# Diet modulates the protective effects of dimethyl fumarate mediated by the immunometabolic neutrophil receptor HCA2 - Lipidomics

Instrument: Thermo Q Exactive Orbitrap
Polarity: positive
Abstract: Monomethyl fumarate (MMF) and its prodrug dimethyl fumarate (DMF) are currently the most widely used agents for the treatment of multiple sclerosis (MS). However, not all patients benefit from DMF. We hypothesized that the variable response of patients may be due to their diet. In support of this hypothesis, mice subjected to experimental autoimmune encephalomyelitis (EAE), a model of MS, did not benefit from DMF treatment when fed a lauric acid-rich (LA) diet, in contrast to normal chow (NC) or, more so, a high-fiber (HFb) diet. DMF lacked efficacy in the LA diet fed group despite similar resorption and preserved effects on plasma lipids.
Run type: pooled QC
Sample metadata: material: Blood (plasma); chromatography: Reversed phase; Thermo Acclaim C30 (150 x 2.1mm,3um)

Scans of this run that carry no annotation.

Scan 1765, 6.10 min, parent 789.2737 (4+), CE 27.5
> 309.2795  1000
> 310.2833  85
> 1214.0665  58
> 519.7695  49
> 611.5949  46
> 681.6685  46
> 342.0755  44
> 459.2878  43
> 590.6341  42
> 283.2618  41
> 333.4390  38
> 284.1051  38
> 246.2023  36
> 247.2699  35

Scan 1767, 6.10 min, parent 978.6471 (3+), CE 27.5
> 309.2807  1000
> 283.2648  525
> 1995.1962  275
> 2201.4194  263
> 1097.8340  245
> 953.7165  245

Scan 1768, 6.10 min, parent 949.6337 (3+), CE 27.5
> 309.2791  1000
> 283.2642  561
> 2008.5394  217
> 2216.3835  215
> 1704.9240  214
> 1261.9559  200
> 310.2849  179
> 761.4673  179
> 385.0215  169
> 403.6418  157
> 321.4979  155
> 260.4198  149
> 217.8999  144
> 327.9964  131
> 198.3902  123

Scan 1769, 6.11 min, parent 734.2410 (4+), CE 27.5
> 309.2786  1000
> 2664.3289  241
> 1285.0503  224
> 2619.0020  223
> 855.0222  208
> 533.0834  198
> 1129.8798  190
> 866.1951  183
> 404.1853  170
> 328.4680  158
> 286.3892  151
> 317.1063  148
> 329.0127  148
> 337.4478  147
> 224.0423  130

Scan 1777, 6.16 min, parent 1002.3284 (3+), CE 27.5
> 309.2796  1000
> 310.2829  155
> 2664.6411  30
> 2137.3850  28
> 1729.5599  28
> 239.1502  27
> 283.1751  27
> 1298.8002  26
> 527.0533  25
> 769.8874  23
> 263.4541  21
> 407.7888  21
> 245.2282  21
> 327.2023  20

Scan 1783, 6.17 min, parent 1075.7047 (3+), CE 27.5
> 309.2795  1000
> 781.7343  124
> 310.2834  121
> 567.2734  104
> 376.4681  96
> 333.7498  94

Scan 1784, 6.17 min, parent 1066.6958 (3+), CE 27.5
> 309.2791  1000
> 1989.2097  292
> 3047.4873  266
> 1386.0807  222
> 918.7958  206
> 976.4283  198
> 693.8566  197
> 371.0706  176
> 327.7902  162

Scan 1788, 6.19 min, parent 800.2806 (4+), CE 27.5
> 309.2794  1000
> 310.2838  164
> 2072.4705  62
> 929.5984  59
> 606.4127  54
> 657.6483  48
> 415.2532  48

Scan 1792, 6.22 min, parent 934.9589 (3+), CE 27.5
> 309.2802  1000
> 283.2637  635
> 310.2826  289
> 509.5216  243
> 586.8491  242
> 893.5801  235
> 1179.6663  205
> 950.9468  204
> 1151.6241  200
> 752.1955  187
> 354.7439  169
> 292.4180  168
> 211.5016  117

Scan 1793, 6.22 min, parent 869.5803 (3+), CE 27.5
> 309.2807  1000
> 2555.2544  179
> 307.2657  152
> 456.7505  127
> 392.3770  115
> 456.8161  102
> 301.7116  101
> 341.4892  87
> 212.0801  79

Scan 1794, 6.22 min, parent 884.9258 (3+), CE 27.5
> 309.2801  1000
> 310.2851  195
> 1171.6118  98
> 1602.2946  98
> 725.4454  96
> 556.6656  94
> 603.3425  93
> 1105.9570  91
> 596.9183  77
> 343.9276  64
> 286.8228  62
> 262.5362  58
> 207.2419  56
> 249.8414  53
> 228.2523  53
> 233.0798  51

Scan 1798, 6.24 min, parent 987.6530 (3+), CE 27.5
> 309.2796  1000
> 310.2835  123
> 671.0067  28
> 674.5297  25
> 371.2250  23
> 239.1502  23
> 353.3053  21
> 558.0742  20
> 268.0101  20

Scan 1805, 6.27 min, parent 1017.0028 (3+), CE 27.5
> 309.2795  1000
> 310.2819  158
> 1762.8292  51
> 2642.8481  49
> 1727.4121  48
> 3023.5649  45
> 1220.0043  45
> 2181.9663  43
> 622.1094  40
> 551.8563  36
> 440.5867  32
> 240.6374  26

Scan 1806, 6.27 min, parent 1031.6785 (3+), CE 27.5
> 309.2794  1000
> 310.2834  128
> 1642.3876  66
> 992.2865  59
> 1244.7776  53
> 1080.2793  51
> 882.4814  49
> 544.9895  44
> 353.2229  43
> 547.3983  42
> 507.3091  41

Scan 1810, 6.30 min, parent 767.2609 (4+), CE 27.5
> 309.2800  1000
> 2464.3591  141
> 310.2840  110
> 583.0667  106
> 2034.2529  103
> 839.1796  100
> 721.1779  100
> 581.8459  96
> 862.2928  89
> 306.6001  89
> 368.2782  78
> 259.8889  73

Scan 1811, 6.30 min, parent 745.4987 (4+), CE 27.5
> 309.2791  1000
> 1477.0032  283
> 1815.2931  207
> 1093.4081  203
> 1283.7557  197
> 805.7177  188
> 310.2836  179
> 551.6841  176
> 472.8890  166
> 210.3068  158
> 276.6014  157
> 355.2400  141
> 204.2306  135
> 215.6107  135

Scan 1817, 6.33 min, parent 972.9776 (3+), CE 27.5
> 309.2795  1000
> 310.2834  168
> 779.0359  32
> 2228.0261  31
> 283.1778  29
> 1027.5801  27
> 725.1671  23
> 239.1490  22
> 371.2317  21
> 222.0389  20

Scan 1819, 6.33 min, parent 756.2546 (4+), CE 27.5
> 309.2800  1000
> 310.2842  168
> 1273.1096  121
> 1314.3920  89
> 446.3568  88
> 305.7847  82
> 255.1439  76
> 376.9005  75
> 220.1819  73
> 226.8519  57

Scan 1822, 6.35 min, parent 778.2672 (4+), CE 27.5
> 309.2793  1000
> 310.2844  130
> 2297.8635  106
> 1311.1840  103
> 890.7907  89
> 769.9900  75
> 265.2533  74
> 389.7913  62
> 322.2417  61

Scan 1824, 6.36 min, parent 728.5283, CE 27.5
> 728.5323  1000
> 184.0739  561
> 91.9521  139
> 89.0604  51
> 519.0218  49
> 266.1081  41
> 110.0854  40
> 223.9209  39

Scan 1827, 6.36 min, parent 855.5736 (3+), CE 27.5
> 309.2796  1000
> 184.0739  234
> 310.2838  185
> 1587.5751  165
> 823.2184  150
> 1990.6639  146
> 542.1793  130
> 392.2715  119
> 368.6873  113
> 218.4450  106
> 177.1127  104
> 228.1869  88

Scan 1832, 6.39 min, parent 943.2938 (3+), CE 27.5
> 309.2795  1000
> 310.2832  172
> 353.3080  25
> 573.2409  24
> 239.1490  24
> 413.2537  22
> 375.2028  21
> 278.0151  20

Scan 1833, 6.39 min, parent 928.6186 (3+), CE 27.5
> 309.2795  1000
> 310.2815  120
> 1286.2850  38
> 2202.9033  36
> 1653.4768  29
> 331.1722  29
> 459.5247  27
> 537.9468  26
> 648.5300  26
> 450.2076  25
> 524.9442  24
> 277.1949  23
> 327.2037  23
> 452.6421  22
> 448.3229  21

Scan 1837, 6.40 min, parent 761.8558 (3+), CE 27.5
> 309.2801  1000
> 184.0737  373
> 307.2646  206
> 1808.5194  185
> 944.5493  152
> 774.4424  147
> 177.1130  145
> 970.0378  144
> 451.0446  138
> 222.8062  116
> 307.5081  104
> 189.3940  90
> 165.8635  88

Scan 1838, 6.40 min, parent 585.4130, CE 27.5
> 585.4133  1000
> 91.9524  757
> 457.1882  312
> 368.7727  265
> 57.8881  245

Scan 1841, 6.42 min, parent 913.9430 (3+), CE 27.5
> 309.2797  1000
> 310.2835  193
> 309.3146  44
> 283.1770  36
> 1076.3534  35
> 409.5349  35
> 265.2550  32
> 375.1979  32
> 426.0862  28
> 327.2074  28
> 373.5894  24
> 207.7099  24
> 196.2344  21
> 236.7485  21

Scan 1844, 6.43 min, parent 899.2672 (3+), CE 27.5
> 309.2794  1000
> 310.2831  129
> 2585.6750  47
> 874.4552  45
> 2197.9224  45
> 1847.5798  41
> 1282.6539  38
> 674.9052  37
> 283.1765  37
> 1105.8822  34
> 682.0840  33
> 239.1505  32
> 272.9869  26
> 187.5252  24

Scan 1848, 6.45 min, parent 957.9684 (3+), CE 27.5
> 309.2797  1000
> 310.2826  167
> 327.2020  48
> 221.1394  26
> 790.0301  24
> 283.1776  23

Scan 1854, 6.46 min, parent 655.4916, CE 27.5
> 655.4922  1000
> 91.9534  275
> 567.3500  129
> 615.3614  110
> 184.8256  108
> 399.2525  105
> 183.0951  102
> 68.9256  97

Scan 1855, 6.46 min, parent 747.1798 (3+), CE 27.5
> 309.2800  1000
> 184.0735  409
> 307.2641  297
> 833.2104  217
> 1101.3546  212
> 564.4813  184
> 241.8112  182
> 448.0167  168
> 619.7524  164
> 440.1520  151
> 177.1124  139
> 298.7438  129
> 180.9855  120
> 154.0262  110
> 161.3828  109
> 194.6359  106

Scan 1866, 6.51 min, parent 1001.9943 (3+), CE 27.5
> 309.2798  1000
> 310.2845  145
> 1710.3175  70
> 307.2650  61
> 708.8136  59
> 724.0393  58
> 371.2282  53
> 373.8283  52
> 412.4571  47
> 338.3844  44

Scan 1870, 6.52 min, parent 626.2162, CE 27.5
> 91.9519  1000
> 467.4456  283
> 578.7368  282
> 374.3863  262

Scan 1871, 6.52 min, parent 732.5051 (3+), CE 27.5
> 309.2796  1000
> 307.2634  515
> 310.2816  306
> 620.4337  247
> 177.1136  242
> 615.4508  232
> 259.1029  196
> 202.8066  177
> 184.0736  171
> 163.2841  154
> 166.7597  150
> 202.9990  144

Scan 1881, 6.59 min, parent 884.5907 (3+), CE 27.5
> 309.2798  1000
> 310.2834  173
> 1095.7993  62
> 327.1998  57
> 967.3454  55
> 1237.1985  54
> 744.5669  50
> 1127.2832  49
> 328.0000  47
> 439.2402  46
> 515.3052  46
> 265.3536  40
> 242.9265  37

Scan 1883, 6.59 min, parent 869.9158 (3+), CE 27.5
> 309.2793  1000
> 310.2835  114
> 687.6035  93
> 1903.2625  74
> 2082.1743  72
> 770.4594  71
> 488.2344  54
> 393.7993  54
> 238.1503  46
> 304.7440  46

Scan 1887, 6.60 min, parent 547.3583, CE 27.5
> 95.0860  1000
> 91.9535  832
> 81.0702  658
> 109.1018  546
> 67.0545  537
> 91.9485  441
> 281.9295  427
> 71.0857  427
> 116.9446  389
> 500.9842  374

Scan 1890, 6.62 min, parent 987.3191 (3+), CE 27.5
> 309.2797  1000
> 2737.2175  144
> 1804.9512  141
> 1737.9247  123
> 1054.0221  119
> 1260.9840  117
> 400.6175  103
> 277.2396  93
> 286.9920  89
> 304.1642  87

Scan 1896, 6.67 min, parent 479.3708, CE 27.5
> 479.3723  1000
> 257.2119  84
> 91.9500  31
> 279.1938  15
> 431.3090  10
> 72.9296  10
> 57.9662  10
> 83.1037  9

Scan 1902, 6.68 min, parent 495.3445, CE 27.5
> 91.9539  1000
> 91.9492  947
> 308.3163  675
> 159.1244  667
> 298.6993  663
> 201.8358  623
> 291.7471  620

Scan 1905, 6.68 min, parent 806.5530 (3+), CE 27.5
> 184.0740  1000
> 309.2801  242
> 421.9744  43
> 509.5135  41
> 388.1110  34
> 326.9446  33
> 258.9212  30
